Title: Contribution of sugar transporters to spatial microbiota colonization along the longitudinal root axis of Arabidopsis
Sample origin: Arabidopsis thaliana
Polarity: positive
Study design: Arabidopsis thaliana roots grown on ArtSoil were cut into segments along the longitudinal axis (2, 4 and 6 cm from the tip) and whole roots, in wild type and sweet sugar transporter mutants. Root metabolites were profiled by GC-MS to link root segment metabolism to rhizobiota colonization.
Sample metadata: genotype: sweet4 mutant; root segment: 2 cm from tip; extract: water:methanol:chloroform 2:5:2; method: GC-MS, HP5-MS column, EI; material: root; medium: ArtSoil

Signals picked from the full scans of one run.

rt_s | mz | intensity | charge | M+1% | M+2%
662 | 101.0 | 6.8e3 | - | - | -
662 | 111.0 | 3.4e3 | - | - | -
662 | 129.0 | 3.2e3 | - | - | -
662 | 191.0 | 2.4e3 | - | - | -
662 | 201.0 | 2.1e3 | - | - | -
662 | 275.1 | 1.9e3 | 1 | 32 | 12
662 | 141.0 | 2.4e3 | - | - | -
662 | 172.0 | 1.7e3 | - | - | -
662 | 143.0 | 1.7e3 | - | - | -
663 | 227.1 | 1.7e3 | - | - | -
664 | 221.0 | 2.6e3 | - | - | -
666 | 70.1 | 5.4e3 | - | - | -
666 | 115.0 | 4.0e3 | - | - | -
666 | 61.0 | 3.3e3 | - | - | -
666 | 82.1 | 3.0e3 | - | - | -
666 | 171.0 | 2.3e3 | - | - | -
667 | 229.1 | 1.3e4 | 1 | 19 | -
667 | 141.1 | 8.8e3 | - | - | -
667 | 96.1 | 8.0e3 | - | - | -
667 | 201.1 | 6.8e3 | 1 | 20 | 13
667 | 121.1 | 5.4e3 | 1 | 14 | 23
667 | 87.0 | 4.8e3 | - | - | -
667 | 185.1 | 3.4e3 | - | - | -
667 | 128.0 | 3.2e3 | - | - | -
667 | 101.0 | 3.0e3 | - | - | -
667 | 137.1 | 2.9e3 | - | - | -
667 | 110.0 | 2.4e3 | - | - | -
667 | 81.0 | 2.3e3 | - | - | -
667 | 105.0 | 2.3e3 | - | - | -
667 | 93.0 | 2.2e3 | - | - | -
667 | 89.0 | 2.0e3 | - | - | -
667 | 227.1 | 1.9e3 | - | - | -
667 | 129.0 | 1.4e4 | - | - | -
667 | 109.1 | 1.0e4 | - | - | -
667 | 113.0 | 8.0e3 | 1 | 15 | -
667 | 132.0 | 7.3e3 | - | - | -
667 | 72.1 | 6.6e3 | - | - | -
667 | 173.1 | 6.3e3 | - | - | -
667 | 214.1 | 5.6e3 | - | - | -
667 | 95.1 | 5.2e3 | - | - | -
667 | 71.1 | 4.7e3 | - | - | -
667 | 116.0 | 3.9e3 | - | - | -
667 | 172.0 | 3.0e3 | - | - | -
667 | 67.0 | 2.7e3 | - | - | -
667 | 228.1 | 1.8e3 | - | - | -
667 | 142.1 | 1.9e3 | - | - | -
667 | 208.0 | 1.8e3 | - | - | -
668 | 244.1 | 5.2e3 | - | - | -
669 | 174.1 | 3.8e3 | - | - | -
670 | 349.1 | 3.0e3 | 1 | 23 | -
670 | 369.1 | 2.7e3 | 1 | 35 | 12
670 | 267.0 | 2.2e3 | - | - | -
670 | 217.1 | 3.8e3 | - | - | -
670 | 205.0 | 2.6e3 | - | - | -
671 | 221.1 | 2.9e3 | - | - | -
672 | 114.0 | 2.6e3 | - | - | -
674 | 128.1 | 1.3e4 | - | - | -
674 | 250.0 | 2.3e3 | - | - | -
674 | 317.0 | 2.1e3 | 1 | 32 | -
674 | 348.1 | 5.6e3 | - | - | -
674 | 293.1 | 4.6e3 | - | - | -
674 | 160.0 | 3.3e3 | - | - | -
674 | 208.0 | 1.7e3 | - | - | -
674 | 130.0 | 7.9e3 | - | - | -
674 | 221.0 | 3.3e3 | - | - | -
675 | 142.1 | 6.3e3 | - | - | -
675 | 349.2 | 5.8e3 | 1 | 34 | -
675 | 116.0 | 3.5e3 | - | - | -
675 | 294.1 | 1.7e3 | - | - | -
675 | 306.1 | 1.3e4 | 1 | 33 | 17
675 | 216.1 | 1.2e4 | - | - | -
675 | 189.1 | 1.0e4 | - | - | -
675 | 334.1 | 8.5e3 | 1 | 31 | 15
675 | 292.1 | 8.3e3 | - | - | -
675 | 163.1 | 6.7e3 | - | - | -
675 | 132.0 | 5.6e3 | - | - | -
675 | 103.0 | 5.2e3 | - | - | -
675 | 115.0 | 5.2e3 | - | - | -
675 | 190.1 | 5.1e3 | - | - | -
675 | 245.0 | 5.1e3 | - | - | -
675 | 205.0 | 3.3e3 | - | - | -
675 | 143.0 | 3.1e3 | - | - | -
675 | 191.0 | 3.0e3 | - | - | -
675 | 150.0 | 2.5e3 | - | - | -
675 | 144.0 | 2.4e3 | - | - | -
675 | 246.0 | 2.1e3 | - | - | -
675 | 70.0 | 6.4e3 | - | - | -
675 | 172.0 | 5.8e3 | - | - | -
675 | 244.0 | 4.8e3 | - | - | -
675 | 98.0 | 2.4e3 | - | - | -
675 | 72.1 | 8.4e3 | - | - | -
675 | 99.0 | 3.3e3 | - | - | -
675 | 135.0 | 2.5e3 | - | - | -
676 | 86.0 | 4.2e3 | - | - | -
676 | 140.0 | 8.4e3 | - | - | -
676 | 228.1 | 4.5e3 | - | - | -
676 | 141.0 | 3.4e3 | - | - | -
676 | 66.9 | 3.2e3 | - | - | -
676 | 93.6 | 2.5e3 | - | - | -
676 | 215.0 | 1.6e3 | - | - | -
